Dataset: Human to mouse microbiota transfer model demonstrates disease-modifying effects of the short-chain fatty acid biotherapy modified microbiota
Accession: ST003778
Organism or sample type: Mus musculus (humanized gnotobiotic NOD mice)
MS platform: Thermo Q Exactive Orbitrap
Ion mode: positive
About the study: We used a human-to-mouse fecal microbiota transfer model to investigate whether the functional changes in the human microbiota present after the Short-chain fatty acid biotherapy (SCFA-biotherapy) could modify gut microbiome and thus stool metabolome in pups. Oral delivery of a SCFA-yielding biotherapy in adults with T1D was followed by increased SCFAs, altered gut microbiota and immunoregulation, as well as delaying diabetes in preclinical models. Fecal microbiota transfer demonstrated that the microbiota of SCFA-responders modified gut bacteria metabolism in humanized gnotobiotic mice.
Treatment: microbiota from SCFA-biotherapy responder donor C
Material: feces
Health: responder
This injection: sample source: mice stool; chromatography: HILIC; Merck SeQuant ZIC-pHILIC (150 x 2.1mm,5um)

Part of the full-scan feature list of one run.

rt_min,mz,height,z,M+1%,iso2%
9.53,376.160,5.4e6,-,-,-
9.53,214.119,3.7e6,-,-,-
9.53,387.175,3.5e6,-,-,-
9.53,229.155,3.4e6,-,-,-
9.53,382.209,2.3e6,-,-,-
9.53,264.145,2.0e6,-,-,-
9.53,329.183,1.8e6,-,-,-
9.53,437.240,1.7e6,-,-,-
9.53,201.124,1.6e6,-,-,-
9.53,310.128,1.2e6,-,-,-
9.53,315.105,1.1e6,-,-,-
9.55,309.144,4.4e6,-,-,-
9.55,224.103,3.9e6,-,-,-
9.55,244.082,2.7e6,-,-,-
9.55,355.186,2.4e6,-,-,-
9.55,381.177,2.1e6,-,-,-
9.55,376.187,2.1e6,-,-,-
9.55,683.237,1.4e6,-,-,-
9.56,314.122,3.6e6,-,-,-
9.56,348.145,1.9e6,-,-,-
9.56,260.134,1.3e6,-,-,-
9.56,275.103,1.3e6,-,-,-
9.56,362.172,1.1e6,-,-,-
9.56,482.307,1.1e6,-,-,-
9.56,144.982,1.1e6,-,-,-
9.58,207.087,1.3e6,-,-,-
9.58,378.172,1.3e6,-,-,-
9.58,386.194,1.1e6,-,-,-
9.59,295.185,4.1e6,-,-,-
9.59,250.129,2.4e6,-,-,-
9.59,350.144,1.2e6,-,-,-
9.59,336.156,1.1e6,-,-,-
9.61,481.303,2.2e6,-,-,-
9.61,317.208,1.2e6,-,-,-
9.61,295.202,1.2e6,-,-,-
9.61,230.605,1.1e6,-,-,-
9.62,436.183,3.8e6,-,-,-
9.62,212.104,3.0e6,-,-,-
9.64,344.183,2.9e6,-,-,-
9.64,238.071,2.6e6,-,-,-
9.64,346.148,2.5e6,-,-,-
9.64,241.082,1.4e6,-,-,-
9.64,425.203,1.2e6,-,-,-
9.65,250.094,2.6e6,-,-,-
9.65,286.093,2.3e6,-,-,-
9.65,235.108,1.9e6,-,-,-
9.65,166.050,1.7e6,-,-,-
9.65,269.162,1.6e6,-,-,-
9.65,247.082,1.5e6,-,-,-
9.65,292.166,1.4e6,-,-,-
9.65,272.126,1.4e6,-,-,-
9.65,310.114,1.3e6,-,-,-
9.65,397.162,1.3e6,-,-,-
9.65,178.071,1.2e6,-,-,-
9.65,317.135,1.1e6,-,-,-
9.67,270.133,5.8e6,-,-,-
9.67,310.150,2.0e6,-,-,-
9.67,246.145,1.4e6,-,-,-
9.67,235.072,1.2e6,-,-,-
9.67,243.097,1.1e6,-,-,-
9.68,238.083,5.5e6,-,-,-
9.68,299.160,2.8e6,-,-,-
9.68,370.163,2.2e6,-,-,-
9.68,374.208,1.9e6,-,-,-
9.68,217.071,1.8e6,-,-,-
9.68,170.093,1.8e6,-,-,-
9.68,234.043,1.3e6,-,-,-
9.68,100.039,1.2e6,-,-,-
9.68,181.098,1.2e6,-,-,-
9.68,300.107,1.2e6,-,-,-
9.70,177.066,4.8e6,-,-,-
9.70,175.080,3.1e6,-,-,-
9.70,586.177,1.9e6,-,-,-
9.70,266.114,1.7e6,-,-,-
9.70,392.182,1.7e6,-,-,-
9.70,424.210,1.1e6,-,-,-
9.70,416.155,1.1e6,-,-,-
9.72,278.064,1.8e6,-,-,-
9.72,201.107,1.1e6,-,-,-
9.72,372.161,1.1e6,-,-,-
9.73,210.113,4.5e6,-,-,-
9.75,259.080,2.0e6,-,-,-
9.75,264.073,1.9e6,-,-,-
9.75,212.140,1.9e6,-,-,-
9.75,377.135,1.6e6,-,-,-
9.75,340.153,1.5e6,-,-,-
9.75,290.103,1.2e6,-,-,-
9.75,362.144,1.1e6,-,-,-
9.76,239.114,4.5e6,-,-,-
9.76,203.103,3.1e6,-,-,-
9.76,330.214,2.2e6,-,-,-
9.76,211.108,1.2e6,-,-,-
9.78,231.134,2.7e6,-,-,-
9.78,525.268,2.3e6,-,-,-
9.78,338.208,2.1e6,-,-,-
9.78,360.192,1.3e6,-,-,-
9.78,134.081,1.2e6,-,-,-
9.79,154.098,3.9e6,-,-,-
9.79,183.077,3.0e6,-,-,-
9.79,328.161,2.0e6,-,-,-
